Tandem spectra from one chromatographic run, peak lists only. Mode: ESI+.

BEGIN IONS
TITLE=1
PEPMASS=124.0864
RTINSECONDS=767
123.0937 5
123.9257 2
123.9652 12
124.0342 13
124.0863 100
END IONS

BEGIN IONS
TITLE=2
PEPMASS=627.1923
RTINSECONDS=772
191.0236 3
224.9227 2
225.0412 4
226.0439 3
227.0169 2
235.1138 2
254.0938 3
284.8060 2
291.1173 2
292.1280 2
301.0504 2
302.0697 4
332.1574 2
349.0130 2
357.0743 2
358.0772 2
371.0858 3
373.0863 3
376.1028 3
452.7264 2
455.7091 3
606.4919 3
608.2141 2
623.2403 5
623.3459 2
624.2333 3
625.2315 8
627.1945 100
END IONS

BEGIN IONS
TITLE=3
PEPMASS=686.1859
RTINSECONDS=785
147.0749 10
167.0627 7
209.0302 9
222.9343 9
223.0619 46
225.0391 56
226.0448 20
238.9658 9
266.9952 14
268.9845 14
281.0518 15
282.0508 9
285.0105 19
286.0105 10
296.8845 8
297.0820 19
299.0620 100
300.0561 8
339.0312 8
355.0707 33
356.0675 17
359.0290 14
371.1031 43
372.0987 10
373.1023 13
429.0904 19
447.0979 11
686.1851 52
END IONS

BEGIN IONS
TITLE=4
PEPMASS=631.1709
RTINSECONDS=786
91.0570 4
149.0472 2
190.8966 2
209.9445 2
223.0596 5
225.0417 7
226.0472 2
227.0474 2
283.0467 4
285.0155 4
286.0091 3
298.0757 3
299.0718 4
300.0612 5
301.0563 13
355.0714 2
357.0711 6
359.0640 3
360.0270 3
361.0184 2
371.0953 6
372.0939 8
373.0939 11
375.1296 3
447.1143 5
448.1204 8
628.2026 3
631.1692 100
END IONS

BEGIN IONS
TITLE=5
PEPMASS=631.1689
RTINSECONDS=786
133.0634 2
184.8974 2
223.0658 5
224.0626 2
225.0598 6
228.0366 2
266.9903 3
268.9966 2
269.9769 3
270.9736 3
286.0265 2
287.0126 5
297.0803 3
299.0671 8
301.0598 7
355.0804 4
357.0617 2
365.1005 2
371.1057 7
372.1066 5
373.1028 11
374.1115 5
446.1169 4
447.1086 2
628.2709 2
628.4650 3
629.5513 2
631.1705 100
END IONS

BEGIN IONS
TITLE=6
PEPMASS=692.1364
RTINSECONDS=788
91.0697 11
149.0661 11
167.0515 9
190.9018 20
207.0361 11
223.0641 15
224.0740 14
225.0677 14
226.0621 9
268.0043 10
282.2834 8
284.0360 11
285.0086 9
299.0508 8
299.0809 15
301.0608 18
302.0614 9
303.0174 9
355.0688 18
356.2678 8
357.0603 11
358.7962 8
362.0349 13
372.1076 8
432.0822 9
449.0950 15
689.1806 13
692.1377 100
END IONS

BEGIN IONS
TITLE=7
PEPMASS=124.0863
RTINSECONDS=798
78.0343 2
124.0869 100
END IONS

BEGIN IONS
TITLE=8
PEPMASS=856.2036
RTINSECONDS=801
151.0116 3
190.8958 4
223.0591 7
224.9980 3
225.0448 6
226.0359 4
285.0060 7
287.0037 5
297.0706 3
299.0628 6
355.0684 8
356.0750 5
357.0680 20
358.0687 5
361.0117 3
371.0887 11
372.1031 8
373.0976 5
375.1108 3
418.9889 3
430.0876 4
446.1177 6
447.1105 6
448.1146 6
520.1384 3
852.2550 3
853.5349 4
856.2070 100
END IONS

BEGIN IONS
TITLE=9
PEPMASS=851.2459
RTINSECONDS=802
149.0402 12
209.0139 18
223.0642 28
225.0399 43
266.9987 25
268.9766 24
281.0522 17
283.0302 23
285.0080 87
286.0097 13
287.0046 22
299.0607 68
300.0651 19
341.0124 14
355.0679 100
356.0727 28
357.0648 17
359.0240 49
360.0255 30
371.0987 87
372.1007 38
373.0968 19
429.0859 24
445.1200 40
446.1238 18
447.1118 17
503.1096 9
808.0059 9
END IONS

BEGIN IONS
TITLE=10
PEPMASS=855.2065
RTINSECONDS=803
167.0529 4
223.0609 7
225.0385 6
226.0395 3
281.0453 3
283.0325 3
285.0081 6
287.0008 3
297.0609 3
298.0809 4
299.0584 15
300.0604 7
301.0630 3
355.0696 14
356.0686 10
357.0601 6
359.0330 3
371.1001 11
372.0999 11
373.0970 6
374.0992 3
430.0894 6
445.1216 9
446.1154 6
447.1102 5
505.0973 3
521.1364 3
855.2056 100
END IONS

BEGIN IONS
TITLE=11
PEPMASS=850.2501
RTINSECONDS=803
168.0544 11
223.0660 16
225.0416 42
266.9967 15
267.9994 10
281.0493 10
283.0244 9
285.0121 47
285.0507 11
286.0021 10
297.0818 18
299.0594 76
300.0590 25
303.0281 8
341.0187 11
355.0689 78
356.0685 13
357.0667 22
359.0255 36
360.0275 11
371.0623 10
371.1021 100
372.1065 34
373.1021 11
374.1010 9
429.0909 15
445.1216 30
446.1195 23
END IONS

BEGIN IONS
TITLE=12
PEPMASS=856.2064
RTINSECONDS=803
191.9048 5
223.0596 4
225.0444 7
283.0513 3
285.0118 4
299.0629 7
300.0520 4
301.0528 9
355.0714 4
356.0726 5
357.0672 5
358.0688 6
359.0319 5
361.0255 5
371.1030 8
372.1032 11
373.0974 7
374.0989 7
429.0800 3
431.0828 5
432.0859 4
446.1129 5
447.1201 10
521.1381 4
818.2415 3
852.2634 6
852.5732 5
856.2052 100
END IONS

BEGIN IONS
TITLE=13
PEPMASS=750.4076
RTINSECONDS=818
147.1175 3
219.0943 2
269.0981 2
331.1365 2
333.0677 3
387.2000 2
409.2380 2
487.2019 3
653.3287 2
677.3253 2
693.3483 7
694.3467 5
695.3454 5
709.3808 100
710.3846 49
711.3856 45
712.3806 12
713.3881 4
750.4131 2
END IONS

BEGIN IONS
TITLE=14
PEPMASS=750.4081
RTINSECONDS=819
219.0916 4
271.0720 3
331.1429 3
333.0680 2
387.2067 3
487.1852 3
505.1912 2
631.4299 2
653.3139 3
693.3517 10
694.3560 3
695.3519 5
709.3794 100
710.3861 56
711.3811 41
712.3837 16
713.3887 3
750.4059 3
END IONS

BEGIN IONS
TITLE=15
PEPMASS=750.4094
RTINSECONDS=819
331.1487 3
471.1529 4
487.1857 2
653.3250 2
693.3538 13
694.3563 4
695.3464 5
696.3489 3
709.3810 100
710.3841 40
711.3797 38
712.3829 12
713.3784 3
END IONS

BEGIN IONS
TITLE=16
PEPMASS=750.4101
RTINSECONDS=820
219.0936 4
331.1407 2
387.2073 2
471.1513 2
473.1487 2
487.1776 3
693.3519 7
694.3524 3
695.3513 6
709.3813 100
710.3837 44
711.3793 38
712.3832 17
713.3799 3
END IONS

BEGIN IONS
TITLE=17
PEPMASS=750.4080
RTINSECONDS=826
219.0887 5
317.0389 2
331.1464 6
333.0680 2
387.2126 6
471.1473 2
473.1568 6
487.1877 7
489.1784 2
507.2010 2
522.2352 2
631.4286 4
637.2831 3
653.3135 4
693.3476 11
694.3586 7
695.3424 5
695.3774 5
696.3520 4
709.3832 100
710.3871 39
710.4955 2
711.3857 38
712.3880 14
END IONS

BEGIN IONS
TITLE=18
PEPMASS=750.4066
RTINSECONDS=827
219.0918 5
269.0910 3
271.0733 2
301.0381 2
317.0771 2
331.1371 3
333.0746 4
487.1888 6
505.2023 3
638.2789 3
677.3104 2
693.3535 10
694.3474 4
695.3651 3
696.3573 3
709.3818 100
710.3820 39
711.3841 37
712.3798 14
713.3785 3
750.4093 3
END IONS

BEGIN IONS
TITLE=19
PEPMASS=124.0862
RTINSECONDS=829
123.0953 5
123.9623 10
124.0387 12
124.0870 100
END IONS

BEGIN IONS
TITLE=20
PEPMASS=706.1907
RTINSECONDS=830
75.0440 11
151.0467 7
184.8902 9
223.0701 18
224.0761 10
225.0383 20
227.0517 10
231.9952 9
285.0077 7
287.0201 7
299.0761 9
300.0658 9
301.0606 9
356.1090 9
357.0616 8
361.0344 9
369.8770 8
372.9850 7
373.0939 14
397.1828 7
417.0372 10
432.1008 10
447.1158 7
448.1086 7
449.0837 11
449.1531 10
689.7772 8
706.1920 100
END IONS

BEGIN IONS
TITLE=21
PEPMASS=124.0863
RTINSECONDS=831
83.0612 4
124.0856 100
END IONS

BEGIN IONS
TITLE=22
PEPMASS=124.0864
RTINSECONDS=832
123.0921 3
123.1166 2
123.9643 12
124.0364 7
124.0862 100
END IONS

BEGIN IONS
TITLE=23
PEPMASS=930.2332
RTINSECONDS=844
198.0217 2
223.0640 4
225.0390 5
267.9944 3
269.0037 2
269.0195 3
283.0347 3
285.0069 3
286.0133 4
299.0674 6
300.0609 5
355.0714 5
356.0691 7
357.0676 5
371.1097 6
372.1070 8
373.0958 3
381.1656 2
429.0906 3
431.0757 3
445.1063 2
447.1178 2
628.8943 2
762.8120 3
798.8328 3
862.6705 3
891.2495 3
930.2301 100
END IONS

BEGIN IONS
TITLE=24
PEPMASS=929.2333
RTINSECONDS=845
154.0208 7
223.0699 17
225.0480 8
228.0247 10
266.9982 11
285.0146 10
299.0575 11
300.0965 10
344.9859 7
357.0661 14
358.0118 8
359.0323 9
371.0996 12
372.0833 7
373.0862 14
377.8885 10
381.8742 7
399.7228 9
422.9843 9
431.0688 9
445.1250 15
446.1146 7
447.0977 9
448.2720 9
673.4649 7
816.8234 8
921.0359 8
929.2311 100
END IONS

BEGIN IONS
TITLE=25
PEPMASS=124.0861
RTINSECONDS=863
83.0609 1
124.0857 100
END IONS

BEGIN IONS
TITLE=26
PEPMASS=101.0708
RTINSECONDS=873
100.0813 7
100.1128 14
100.5087 8
101.0716 100
END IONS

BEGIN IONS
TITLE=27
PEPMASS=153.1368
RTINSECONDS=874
95.0527 7
135.0647 5
153.1358 100
END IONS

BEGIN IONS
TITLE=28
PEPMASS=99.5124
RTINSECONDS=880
88.0062 34
91.0906 6
96.0149 5
97.0092 100
END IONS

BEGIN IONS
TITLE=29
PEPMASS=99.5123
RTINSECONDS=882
76.9331 4
78.9987 8
88.0040 27
89.0024 17
93.9505 8
97.0088 100
98.0060 4
END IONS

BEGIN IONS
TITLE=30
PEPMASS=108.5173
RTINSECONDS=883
80.9278 17
87.0029 76
96.0095 100
97.0108 29
98.0160 49
98.9514 38
107.0171 38
END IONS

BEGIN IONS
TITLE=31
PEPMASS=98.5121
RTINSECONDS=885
79.0192 7
86.0056 15
87.0039 32
90.0082 5
90.9493 4
96.0090 100
END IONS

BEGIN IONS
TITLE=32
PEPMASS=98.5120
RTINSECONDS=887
78.0027 7
82.9984 13
86.0114 12
87.0047 100
88.0054 17
88.0265 10
90.9464 9
96.0090 87
97.0093 23
END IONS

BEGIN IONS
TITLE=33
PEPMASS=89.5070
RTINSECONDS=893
86.0101 4
87.0043 100
87.8763 4
END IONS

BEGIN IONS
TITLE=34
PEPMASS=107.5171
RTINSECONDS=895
86.0060 73
86.0174 62
87.0052 100
89.9276 63
95.0117 98
98.9469 20
END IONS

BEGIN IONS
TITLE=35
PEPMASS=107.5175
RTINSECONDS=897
78.0016 10
81.9360 15
86.0066 11
87.0047 100
90.9488 5
95.0092 8
96.0090 56
96.9990 10
99.9493 43
105.0147 9
END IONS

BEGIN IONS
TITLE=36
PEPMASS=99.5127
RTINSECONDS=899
78.0003 10
86.0065 3
87.0051 100
88.0057 4
89.0034 2
90.9487 5
96.0088 38
97.0090 7
END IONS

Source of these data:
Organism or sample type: Citrus sinensis
MS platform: maXis 4G
Run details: extract: ethanol (100%); material: leaf
Project: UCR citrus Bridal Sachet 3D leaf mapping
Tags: citrus, orange, HLB, greening, leaf
Accession: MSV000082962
